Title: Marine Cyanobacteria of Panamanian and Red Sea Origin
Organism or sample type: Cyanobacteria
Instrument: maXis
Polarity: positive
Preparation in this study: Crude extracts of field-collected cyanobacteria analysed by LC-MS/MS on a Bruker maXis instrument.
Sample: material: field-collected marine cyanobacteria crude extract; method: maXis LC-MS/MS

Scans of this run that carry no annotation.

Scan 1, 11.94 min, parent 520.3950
m/z          RA
109.1043     101
121.0680     83
148.1178     62
149.0978     60
149.1230     85
167.0336     68
170.0774     95
179.0676     66
181.0534     83
208.0614     111
209.1142     109
210.1194     60
219.0977     119
250.1438     244
251.1141     83
252.1439     65
265.1323     66
271.1515     155
278.1372     137
397.2939     98
408.2808     108
409.2674     82
517.3594     162
517.4119     79
518.3637     55
520.3979     999

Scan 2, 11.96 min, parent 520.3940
m/z          RA
133.1070     84
149.0938     330
175.0785     67
179.1010     64
188.1626     83
191.1131     186
201.1119     67
208.1346     55
209.1204     55
226.1071     74
227.0458     58
227.2090     87
230.1648     71
232.1353     67
250.1427     298
251.1443     122
271.1523     109
278.1416     154
296.1433     76
397.2914     113
494.3065     110
505.4767     61
517.3552     95
518.3657     57
518.4529     73
520.3976     999

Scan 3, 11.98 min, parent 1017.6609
m/z          RA
82.9755      17
123.0726     11
131.0812     24
137.0955     30
138.0915     18
149.0962     16
169.0998     12
169.9959     22
184.0767     12
223.1195     17
227.2009     90
228.2016     49
229.1186     22
256.2271     13
279.1857     12
292.1966     14
333.2287     17
354.3660     15
410.1742     12
460.3058     11
535.2430     13
579.3848     38
580.3748     19
596.2104     11
605.4116     28
631.3923     11
647.3798     11
665.4254     12
675.4028     22
681.2716     16
859.5986     16
1012.6795    19
1013.7219    69
1014.7006    31
1015.7362    37
1017.6670    999

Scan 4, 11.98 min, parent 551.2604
m/z          RA
105.0682     38
151.1553     44
163.1124     59
177.1291     41
221.1187     58
237.1139     39
262.2561     41
264.2699     197
299.2045     44
311.2903     53
331.1806     45
391.2467     43
392.8229     45
393.2193     63
435.1848     53
436.1838     75
437.2307     100
449.1929     85
463.2055     99
464.2183     107
475.2073     202
476.2155     100
477.2276     79
519.2297     77
523.2352     66
534.5266     98
535.5328     110
536.4708     50
536.5098     40
548.3951     79
548.4899     44
549.3082     49
549.3973     45
549.4646     86
549.5208     76
551.2634     999

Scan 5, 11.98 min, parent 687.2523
m/z          RA
133.1011     173
161.0942     208
187.0758     319
189.0957     237
205.0826     276
215.0649     144
223.0946     198
233.0805     274
244.1330     150
251.0906     497
252.0922     178
269.1035     465
270.1031     164
306.1313     175
326.1662     157
347.1415     162
407.1695     157
417.3293     212
497.3027     146
516.3285     142
519.2886     358
520.2968     198
535.1924     230
537.2092     205
547.2687     228
579.2968     157
583.2396     153
610.2230     173
611.2251     142
628.4506     205
631.4134     233
683.5573     253
685.4708     255
685.4871     215
685.5737     137
687.2570     999

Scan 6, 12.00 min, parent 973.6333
m/z          RA
122.0940     29
132.0877     23
134.0958     22
137.0964     49
142.0860     23
144.0822     24
146.1147     31
189.1325     30
197.1270     26
203.1670     34
227.1984     82
255.2381     22
285.0940     22
291.1377     30
297.1992     38
323.0804     31
378.1575     32
378.1936     22
389.1700     29
411.2174     31
416.1647     29
434.1817     22
555.4488     22
566.2436     23
571.3459     30
579.3964     32
605.2868     55
606.2480     56
679.4102     34
693.4761     32
761.5245     22
969.6144     34
969.6881     45
971.5985     59
971.6888     40
973.6421     999

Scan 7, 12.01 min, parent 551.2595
m/z          RA
95.0843      132
105.0646     134
175.1429     217
177.1210     112
195.0755     132
252.2640     143
263.1784     154
264.2697     369
265.2713     250
282.2797     208
298.3520     179
311.3024     101
393.2250     411
435.1888     183
445.3342     190
449.1942     152
452.3780     114
463.2162     338
464.2120     273
475.2121     344
476.2228     134
477.2242     197
478.2107     192
494.2259     105
496.4496     136
519.2316     208
532.4719     241
534.5228     284
535.5222     286
536.4536     118
537.4641     105
548.4348     148
548.4812     127
549.3869     181
549.4271     150
551.2635     999

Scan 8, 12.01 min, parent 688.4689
m/z          RA
105.0686     171
151.0724     171
155.0584     162
159.0759     122
161.0976     149
187.0759     149
205.0818     392
206.0919     135
215.1679     123
223.1000     118
233.0800     296
244.1349     149
251.0903     583
252.0951     142
262.1454     120
269.1021     311
280.1580     157
291.1343     127
305.1721     245
307.1487     122
308.1508     260
348.1469     120
366.2430     142
387.3036     147
459.2595     181
516.3319     208
519.2982     140
541.3433     164
576.3533     196
591.2641     118
628.4551     320
629.4498     203
631.4189     176
685.4724     282
686.4429     328
688.4727     999

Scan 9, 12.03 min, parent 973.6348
m/z          RA
97.0979      14
146.1172     20
165.0956     15
177.0598     14
200.1713     12
221.1577     14
227.2008     54
228.2065     42
237.1723     26
255.2284     25
285.1040     12
305.2232     10
313.2739     9
331.1030     10
357.1968     11
364.3075     10
432.1635     15
476.4444     15
477.2648     9
503.2459     10
515.3536     14
516.2459     10
521.2549     13
572.4022     14
589.9258     15
601.4493     14
705.3821     15
968.6671     14
968.7134     9
969.6953     18
970.6423     15
971.5961     18
971.6866     55
971.8046     12
973.6428     999

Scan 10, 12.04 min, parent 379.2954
m/z          RA
111.1145     74
121.0647     159
123.1167     73
142.1288     63
151.1446     57
155.0823     67
156.1377     131
157.0696     121
184.1713     96
185.1286     84
197.1362     137
199.1493     84
211.1539     79
224.1653     74
225.1623     55
241.1611     61
247.2375     66
251.1776     89
253.1613     143
253.1965     64
262.2310     83
268.1818     284
269.1811     103
335.3020     89
337.1035     86
365.3139     95
377.1761     109
377.2403     66
377.3153     82
379.2984     999

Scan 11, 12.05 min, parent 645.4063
m/z          RA
95.0868      146
111.1151     77
177.0883     78
209.1457     94
219.1080     66
225.8495     66
227.1425     101
245.0961     85
250.2190     76
264.1777     94
271.0709     182
275.2123     64
289.0778     160
293.2061     66
294.2423     86
303.0959     98
311.2201     210
312.2289     78
317.0707     73
335.0872     406
336.0913     76
337.0941     68
349.1056     188
367.1139     999
368.1131     165
369.1325     88
392.2240     92
393.2203     64
485.3503     77
610.5037     69
628.4992     109
642.4778     85
642.5297     79
643.4666     128
643.8912     66
645.4139     335

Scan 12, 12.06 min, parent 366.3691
m/z          RA
116.1084     156
121.0613     108
130.1257     80
130.1602     76
145.0999     69
155.0794     69
157.1012     71
158.1056     96
186.1903     101
193.0172     108
197.1339     104
199.1493     76
253.1926     89
283.2431     87
284.2953     999
285.3011     328
364.3535     129

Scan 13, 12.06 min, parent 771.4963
m/z          RA
117.0726     95
149.0587     111
175.1457     97
217.1982     117
245.1061     102
259.2065     105
277.2175     92
294.2888     95
304.2665     182
313.2745     760
314.1420     107
314.2764     266
315.2792     95
351.2495     150
421.2597     110
496.2956     116
498.3686     110
517.2780     159
528.3886     98
533.2591     94
589.4810     226
590.4810     197
607.4911     150
608.4893     185
640.4822     92
714.4727     117
751.5316     108
751.6038     95
752.5450     94
752.5944     98
756.5800     105
757.5822     101
768.5237     128
768.5779     107
769.5154     297
771.5068     999

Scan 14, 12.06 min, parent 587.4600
m/z          RA
105.0707     57
136.0622     66
147.1135     56
148.1130     54
155.0862     56
163.1119     91
177.0883     70
183.1212     60
207.0638     55
225.0741     97
226.1724     67
237.1601     65
259.2020     81
264.2625     56
292.7487     68
299.1445     96
300.1510     78
300.2794     63
302.1122     79
307.2616     87
309.1914     65
311.2633     87
312.2622     89
317.2066     57
333.2487     84
334.2345     85
350.1806     54
418.2002     64
513.2968     70
535.2726     78
566.5527     88
570.4559     66
584.5745     93
585.3399     63
585.4332     999
587.4633     258

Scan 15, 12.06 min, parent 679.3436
m/z          RA
111.0409     99
189.0807     57
207.1572     63
308.1433     80
329.1792     58
395.2767     51
419.2176     60
425.3384     52
433.2374     55
459.2122     97
473.2299     73
475.2379     84
519.3579     53
531.2391     142
532.2462     50
535.2629     96
536.2665     56
538.4707     63
549.2935     50
559.2691     534
560.2707     262
561.8121     74
573.2854     99
574.2928     84
577.2857     118
587.2603     134
623.7572     57
633.3119     227
634.3070     175
647.3162     77
649.2936     66
675.4720     78
675.5884     59
676.4485     79
677.4991     73
679.3481     999

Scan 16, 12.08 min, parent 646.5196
m/z          RA
109.1024     50
118.0483     103
123.0456     74
130.0487     70
197.1867     116
222.2206     84
233.1908     62
240.2335     49
264.2297     110
271.0679     59
289.0815     100
292.2265     145
293.2154     75
294.2359     60
300.2885     165
310.2382     158
311.2213     419
312.2238     152
328.2480     98
335.0866     283
336.0915     65
346.2575     55
349.1027     78
367.1127     637
368.1183     92
392.2280     88
393.2286     56
533.2596     55
575.3046     55
592.4915     52
593.4938     64
610.4999     169
611.5067     113
628.5182     181
629.5201     62
646.5270     999

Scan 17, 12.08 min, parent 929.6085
m/z          RA
115.1129     14
175.0810     22
227.1983     38
228.2125     16
229.2029     17
289.2899     17
418.3914     21
445.3568     26
446.3771     21
460.2198     15
496.3091     14
503.2455     16
520.2501     47
521.2418     26
535.2693     15
565.2456     26
566.2749     14
568.2985     21
592.2866     15
593.2707     21
594.2759     26
605.4148     15
606.2478     13
607.2558     32
653.2982     31
654.3022     17
788.4888     15
916.0642     18
916.6294     14
925.6095     33
925.7456     19
926.5970     15
926.6638     23
927.6140     21
927.7329     14
929.6193     999

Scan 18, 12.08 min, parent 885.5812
m/z          RA
133.1044     31
146.1181     22
157.0786     34
181.1258     28
184.0647     29
199.1467     31
201.0788     24
225.2014     31
313.2809     25
355.2074     30
377.3121     27
459.2024     24
532.2434     52
533.2526     329
534.0696     29
534.2550     130
535.2626     79
579.2935     24
581.8672     30
584.7059     31
591.2617     36
606.2839     244
607.2909     563
608.2905     260
609.2944     51
610.2766     30
619.3295     35
623.3252     37
699.5086     22
813.9594     33
854.7167     49
881.6495     32
882.5945     59
883.4277     38
883.5751     76
885.5894     999

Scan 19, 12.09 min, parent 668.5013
m/z          RA
98.0595      41
146.1172     35
155.0710     38
177.1129     36
264.1909     29
311.2961     24
325.2614     34
337.0512     28
372.2586     26
386.2532     50
450.1795     34
502.8634     25
513.4345     24
520.1741     31
523.0916     27
534.2590     38
535.2685     57
539.1890     25
543.3812     29
551.1903     38
593.2167     38
606.4938     25
610.2204     31
610.4701     42
611.4697     30
621.2298     45
625.2275     24
651.5164     38
651.5590     30
652.5125     25
664.5662     38
665.4469     38
665.5425     31
666.4694     35
666.5773     41
668.5078     999

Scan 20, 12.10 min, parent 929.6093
m/z          RA
163.0874     20
227.2021     107
228.2036     26
255.1142     29
266.1602     21
275.0805     20
291.0601     21
315.1441     20
326.1159     21
488.2379     22
503.2354     19
504.2486     17
518.2113     22
521.2484     29
546.2365     16
565.2394     43
566.2441     16
581.2745     15
591.2621     23
593.2707     33
606.2536     15
606.9396     20
607.2665     20
639.2759     21
653.2973     44
885.5574     20
925.6012     15
925.6604     25
926.5903     22
926.6625     38
927.5684     16
927.6265     16
927.6629     33
927.7857     21
928.1071     15
929.6183     999

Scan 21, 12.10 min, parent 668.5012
m/z          RA
143.0878     26
154.0820     26
212.1739     26
227.1862     20
245.1339     21
287.1611     33
295.2793     26
297.2182     24
308.1537     20
311.2957     31
313.2687     20
330.1666     26
367.2807     31
368.2410     23
386.2510     28
389.1240     32
395.2322     27
411.2526     22
415.2367     26
501.2441     20
534.1816     20
537.1796     27
551.4957     23
577.2836     30
593.2324     28
606.5114     26
607.5132     34
621.2124     29
635.4449     27
650.4924     30
652.4698     32
664.5613     20
665.4624     35
666.4854     27
666.5764     36
668.5101     999

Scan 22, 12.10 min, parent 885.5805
m/z          RA
146.1183     58
147.1214     27
173.0984     23
199.1564     20
227.2013     22
257.1885     25
263.1966     34
292.2310     21
427.2637     20
433.0987     27
459.2274     31
533.2565     374
533.3317     25
534.2569     197
535.2623     25
536.2715     19
537.5178     29
556.4396     31
606.2830     288
607.2935     558
608.2945     254
609.2923     127
650.4272     28
788.4255     34
854.7089     42
855.6969     22
856.5558     22
856.7089     33
881.5523     45
881.7996     20
882.5791     23
883.4718     36
883.5146     40
883.5700     22
883.8373     21
885.5904     999

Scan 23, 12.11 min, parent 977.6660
m/z          RA
111.0808     51
125.1035     40
128.1043     38
146.1144     31
147.1191     36
174.1287     40
201.1276     39
207.0671     29
214.1542     36
227.1995     132
228.2037     46
281.2511     35
345.1934     31
359.1642     37
492.2716     36
522.3552     31
563.3002     26
573.3428     24
592.8668     42
639.2891     25
895.0208     38
972.7288     28
973.6439     98
973.7158     80
974.5667     26
974.6498     124
975.6465     38
977.6747     999

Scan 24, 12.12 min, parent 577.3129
m/z          RA
107.0839     19
149.1298     23
177.1294     19
190.1219     18
237.2152     26
300.2901     26
319.1834     18
338.1952     22
431.3512     19
433.2097     31
434.2519     34
435.2537     64
436.2602     28
447.2194     74
461.2300     44
462.2365     23
463.2880     23
489.2618     18
490.2700     19
506.2303     40
506.2944     21
507.2771     137
508.2778     54
509.2815     21
517.2546     21
534.2626     30
535.2711     979
535.3943     18
536.2740     350
537.2725     68
538.2831     23
549.3234     20
574.4142     18
575.3751     23
575.4228     24
577.3181     999

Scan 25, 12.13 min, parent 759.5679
m/z          RA
105.0687     34
118.0863     35
143.0813     31
147.1228     38
212.1088     34
253.0712     32
253.1549     39
308.1603     32
336.2221     53
350.1989     35
424.1979     51
448.3359     40
449.1677     35
451.3185     32
472.3815     35
492.3359     40
494.3368     40
496.3687     43
497.3593     43
535.3196     143
582.5415     46
606.4712     32
608.4595     45
647.4499     198
648.4429     78
649.4653     42
650.4733     57
679.5461     37
741.5710     34
755.4964     39
756.4780     43
756.5380     42
757.3931     35
757.5092     33
757.5737     83
759.5738     999

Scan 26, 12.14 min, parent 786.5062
m/z          RA
108.0911     57
123.0565     59
146.1167     55
157.1186     58
253.0705     85
282.1475     118
300.1604     127
301.1535     76
315.2713     56
318.1713     119
328.1526     105
346.1626     268
352.8053     58
364.1684     107
402.2240     53
456.1707     55
474.2897     57
477.3308     66
535.2637     65
536.2839     66
537.2454     67
555.2571     116
594.5097     71
614.3569     88
615.3844     70
666.4592     118
674.3844     88
726.4907     227
727.4811     58
783.4012     61
783.5145     61
783.5811     82
784.6171     183
784.6823     71
784.9763     62
786.5144     999

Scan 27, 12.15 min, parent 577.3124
m/z          RA
433.1970     16
433.2305     15
434.2492     33
435.2522     74
436.2556     28
447.2200     70
448.2207     22
461.2325     37
462.2413     29
463.2896     12
489.2638     15
492.2529     11
506.2310     28
507.2770     165
508.2812     43
509.2743     12
517.2568     24
518.2610     12
534.2595     50
535.2714     957
536.2740     285
537.2751     64
538.2723     14
549.2717     11
549.3281     27
550.3240     11
575.4198     17
575.4599     12
577.3187     999

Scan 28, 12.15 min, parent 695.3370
m/z          RA
101.0571     65
104.1149     60
146.1223     98
149.1289     62
165.0541     71
166.1272     67
233.0800     85
262.2502     68
320.1420     129
387.2310     62
417.7980     62
431.3786     66
463.3434     73
480.3860     64
503.2422     493
504.2452     112
506.3482     66
518.4889     89
527.3651     63
528.3223     62
533.3606     61
549.2877     411
575.2661     135
576.2715     78
593.2766     736
594.2726     281
595.2859     92
649.3010     81
676.4855     84
680.5414     65
691.5094     299
692.4688     165
692.5130     283
693.3530     65
693.5045     137
695.3417     999

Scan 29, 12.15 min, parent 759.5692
m/z          RA
111.0815     36
134.0930     50
149.1039     36
178.1088     42
185.1381     39
236.1463     47
281.1790     36
283.1478     37
292.2238     40
318.1666     42
327.1547     42
328.6673     43
336.2146     36
395.3035     45
451.3159     42
494.3440     39
496.3583     50
502.3884     36
535.3206     69
536.3286     43
538.3235     42
569.3567     36
606.2735     48
606.4887     53
647.4492     230
648.4446     94
649.4579     42
663.4576     60
696.5527     47
741.5617     102
742.5554     41
743.5773     37
756.5757     88
757.3907     37
757.5758     74
759.5767     999

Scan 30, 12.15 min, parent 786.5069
m/z          RA
129.0515     74
137.0943     67
146.1138     108
254.1506     88
255.1540     64
282.1457     86
300.1592     194
301.1611     64
313.2693     112
316.2220     75
318.1681     140
328.1603     80
328.2168     61
335.2331     81
346.1625     189
347.1729     80
364.1746     70
403.1996     68
497.3116     77
535.2914     91
537.2545     101
554.3450     71
555.2630     69
614.3702     114
615.3773     87
658.4252     66
666.4666     66
726.4878     211
727.5005     115
727.5617     85
741.5620     109
766.5269     63
782.6619     76
783.5449     64
784.6064     63
786.5132     999

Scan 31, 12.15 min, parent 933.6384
m/z          RA
215.0516     53
227.2001     211
228.2033     106
251.1936     67
461.2224     37
503.2483     43
519.2650     35
519.3476     45
521.2534     39
533.2667     53
566.2391     78
567.2956     63
579.2540     101
591.2655     40
594.2744     55
595.2906     61
606.2531     49
607.2559     49
623.2982     49
653.3013     64
654.2924     52
659.2063     49
679.3906     50
800.5525     35
885.5475     44
928.7510     44
929.5068     36
929.6196     140
929.7020     84
930.4738     55
930.6172     189
930.6920     132
931.5986     363
931.7448     38
933.6509     999

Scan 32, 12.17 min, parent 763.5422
m/z          RA
139.0768     21
189.1299     19
302.1757     17
318.1697     17
336.2181     28
346.1624     16
382.2204     20
424.3025     16
435.2822     15
448.3357     21
449.3139     17
451.3175     57
452.3198     46
461.2262     16
495.3668     20
496.3533     21
501.3903     17
510.3315     16
513.2335     16
535.3188     30
537.3356     18
559.2633     50
560.2759     33
566.3087     16
567.2178     20
587.3344     15
606.4689     29
633.3049     42
647.4467     60
648.4567     42
742.5630     25
743.5719     34
759.5715     159
760.5786     214
761.5820     105
763.5475     999

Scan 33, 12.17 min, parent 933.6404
m/z          RA
60.9600      31
193.1249     43
208.2148     27
215.1710     26
225.1864     27
227.2002     94
228.2071     35
287.2316     28
477.2711     37
499.2722     27
503.2448     61
565.2457     55
566.2524     42
579.2607     52
592.2629     22
593.2704     89
594.2871     41
595.2866     37
606.2429     24
607.2594     51
624.2857     23
653.2975     61
654.2905     31
751.6001     27
763.4016     27
879.8469     26
885.5549     46
886.5665     29
929.6110     75
929.6989     77
930.5135     23
930.6171     58
930.6973     51
931.4327     30
931.5878     142
933.6475     999

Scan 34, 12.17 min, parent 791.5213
m/z          RA
147.1211     44
173.1143     47
174.0933     41
179.1067     61
185.0846     46
201.1697     46
211.0916     44
213.1017     44
215.1855     48
239.2368     45
268.2945     42
311.2539     38
313.2664     81
346.1696     47
442.3203     38
497.3084     221
498.3172     82
500.3927     57
536.3036     58
537.2468     43
610.4915     46
613.4796     53
615.3464     47
728.4987     42
760.6016     50
770.0099     45
776.5892     42
778.6304     45
787.5163     126
788.5174     61
788.6382     57
789.4574     57
789.5346     104
789.6112     41
789.6536     55
791.5265     999

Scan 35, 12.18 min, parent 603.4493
m/z          RA
107.0854     66
109.0991     50
159.1140     66
163.0785     41
170.0974     57
179.0706     41
184.1199     42
192.1919     56
199.0996     39
207.0656     106
208.0570     55
225.0717     70
263.2339     40
270.3148     52
290.1840     42
301.2182     45
303.2390     38
313.2773     135
321.2435     51
332.2284     41
334.2462     53
337.1639     51
360.1761     70
378.1933     42
433.2545     91
490.3239     86
517.3644     51
559.2724     60
561.2810     75
586.4543     67
589.4922     52
592.2610     58
600.4176     70
601.4540     162
601.5100     60
603.4569     999

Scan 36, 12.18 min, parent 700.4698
m/z          RA
155.0412     82
189.1326     62
201.1293     49
201.1669     65
228.1435     92
244.1076     65
256.1392     57
261.1065     52
262.2573     70
274.1465     172
283.1362     65
284.1243     113
293.2865     69
302.1353     81
304.1150     58
320.1463     314
345.2389     50
376.2842     76
389.1506     77
506.3541     68
528.3318     144
586.9489     67
588.3474     93
640.4517     173
641.4437     134
642.4382     88
681.4525     53
689.9696     71
697.4650     62
697.5862     106
697.6058     113
698.4457     64
698.4886     56
698.5340     88
698.6553     77
700.4802     999

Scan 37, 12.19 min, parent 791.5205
m/z          RA
118.0883     27
119.0846     23
129.0740     25
131.0814     35
135.1150     26
146.1246     23
184.0740     110
187.1140     25
300.1647     24
313.2669     32
314.2768     33
317.2098     27
339.2795     24
348.1693     34
351.2666     23
475.3211     25
497.1813     23
497.3100     256
498.3115     57
499.3062     38
514.3672     22
516.2928     26
535.2894     61
536.2944     38
578.3987     23
625.4966     26
630.4767     29
694.5215     24
700.2889     24
743.5715     27
787.5180     92
788.5235     46
788.5574     52
789.5068     52
789.6028     23
791.5279     999

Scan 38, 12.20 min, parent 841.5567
m/z          RA
111.0755     25
146.1094     22
184.0728     123
279.0824     28
283.2465     35
392.3350     32
409.2237     36
411.3578     21
479.2990     26
523.4349     34
535.2653     27
537.2482     38
565.2380     22
585.4468     24
607.3015     46
772.5445     21
776.5556     28
779.6204     33
793.5569     27
799.5453     34
811.5055     21
823.5797     23
826.4443     32
835.6663     21
837.4871     71
837.5770     36
837.6581     30
838.0253     23
838.4827     35
838.5533     47
839.4957     36
839.5583     43
841.5644     999

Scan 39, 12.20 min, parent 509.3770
m/z          RA
175.0799     32
195.1061     48
229.1199     36
254.2443     64
255.1252     31
256.2640     48
257.2323     38
404.4313     33
464.4484     30
492.4649     76
493.4922     48
506.3383     53
507.3649     36
509.3822     999

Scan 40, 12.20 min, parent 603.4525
m/z          RA
119.0859     66
125.1367     85
135.0851     55
146.1124     76
153.0916     50
161.0945     98
163.0720     51
185.1264     57
187.1167     74
225.0803     52
227.0885     72
247.1376     53
251.0987     79
277.2134     92
299.1442     55
313.2729     104
332.1766     55
343.1863     62
346.2353     53
352.2597     70
381.1508     66
399.2194     70
432.2968     56
433.2593     86
474.3266     80
482.3729     56
488.3004     57
490.3231     59
493.2665     80
584.4235     56
584.4784     51
585.4545     50
598.4890     50
601.4370     145
601.6415     53
603.4565     999
